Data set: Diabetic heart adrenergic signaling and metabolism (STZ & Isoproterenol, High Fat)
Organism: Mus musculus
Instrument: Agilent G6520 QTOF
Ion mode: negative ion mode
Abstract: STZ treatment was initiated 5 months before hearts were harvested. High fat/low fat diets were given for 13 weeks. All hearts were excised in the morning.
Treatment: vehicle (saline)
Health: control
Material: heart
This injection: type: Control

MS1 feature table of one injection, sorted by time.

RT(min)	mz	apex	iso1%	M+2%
7.29	519.089	8.7e2	-	-
7.29	760.486	8.6e2	-	-
7.31	356.202	2.6e3	26	-
7.31	139.975	2.5e3	-	-
7.31	159.092	2.1e3	-	-
7.31	227.185	8.2e2	-	-
7.33	965.965	1.9e3	-	-
7.33	805.515	1.7e3	-	-
7.34	329.224	2.1e3	-	-
7.34	657.250	2.1e3	-	-
7.34	727.512	8.9e2	-	-
7.36	208.058	9.1e2	-	-
7.36	849.540	8.5e2	-	-
7.38	759.487	1.6e3	-	-
7.38	765.494	8.5e2	-	-
7.39	726.509	1.1e3	-	-
7.41	239.958	1.5e3	-	-
7.41	959.937	1.2e3	-	-
7.41	772.495	1.1e3	65	-
7.41	800.527	9.2e2	-	-
7.43	617.247	1.4e3	-	-
7.43	851.532	8.1e2	-	-
7.44	774.504	9.8e2	-	-
7.46	289.042	1.1e3	-	-
7.46	620.572	8.8e2	-	-
7.48	1102.975	1.1e3	-	-
7.49	802.523	1.2e3	-	-
7.49	157.111	8.3e2	-	-
7.49	765.509	8.1e2	-	-
7.49	106.973	8.1e2	-	-
7.51	653.221	1.0e3	43	-
7.54	253.202	1.1e3	-	-
7.54	538.486	9.4e2	-	-
7.56	726.518	1.6e3	-	-
7.56	248.958	1.1e3	-	-
7.56	157.078	1.0e3	-	-
7.56	271.087	9.9e2	-	-
7.56	830.524	8.6e2	-	-
7.58	181.057	1.2e3	-	-
7.58	832.529	1.1e3	-	-
7.58	585.278	9.0e2	-	-
7.59	575.458	3.0e3	-	-
7.59	258.906	1.3e3	-	-
7.59	247.029	1.3e3	-	-
7.61	173.087	2.1e3	-	-
7.61	871.530	1.1e3	-	-
7.61	780.521	1.1e3	-	-
7.63	537.484	3.7e3	-	-
7.63	483.095	2.1e3	29	-
7.64	146.016	1.0e3	-	-
7.64	576.461	8.8e2	-	-
7.64	637.182	8.0e2	-	-
7.66	596.500	3.4e3	44	-
7.66	173.093	2.0e3	-	-
7.67	780.513	1.3e3	-	-
7.67	374.157	1.2e3	-	-
7.69	256.223	1.3e3	-	-
7.69	284.250	9.2e2	-	-
7.72	442.115	1.3e3	-	-
7.72	135.021	1.2e3	-	-
7.72	777.517	1.1e3	-	-
7.72	171.124	9.4e2	-	-
7.72	824.521	7.8e2	-	-
7.74	807.518	2.1e3	-	-
7.74	808.505	1.1e3	-	-
7.74	407.138	9.1e2	-	-
7.74	636.184	8.3e2	-	-
7.76	120.034	1.8e3	-	-
7.76	237.076	1.6e3	-	-
7.76	247.032	1.1e3	-	-
7.77	164.025	1.7e3	-	-
7.77	142.040	1.3e3	-	-
7.77	840.523	9.6e2	-	-
7.77	830.533	9.3e2	-	-
7.79	182.033	2.0e3	-	-
7.79	134.050	1.3e3	-	-
7.79	136.002	8.6e2	-	-
7.81	149.050	2.4e3	-	-
7.82	135.998	1.2e3	-	-
7.84	115.068	3.6e3	-	-
7.84	154.936	1.4e3	-	-
7.84	769.492	9.4e2	-	-
7.84	781.514	7.9e2	-	-
7.86	885.507	2.4e3	28	-
7.86	1112.947	1.1e3	-	-
7.86	880.483	1.1e3	-	-
7.87	271.083	1.0e3	-	-
7.89	172.088	1.9e3	-	-
7.89	285.085	1.9e3	-	-
7.89	635.183	1.4e3	-	-
7.89	765.494	9.4e2	-	-
7.91	245.125	1.2e3	-	-
7.91	171.092	1.0e3	-	-
7.91	146.019	9.3e2	-	-
7.91	227.187	9.0e2	-	-
7.92	441.112	3.5e3	-	-
7.94	599.208	2.1e3	-	-
7.94	271.087	1.1e3	-	-
7.94	668.547	1.1e3	-	-
7.96	171.095	1.4e3	-	-
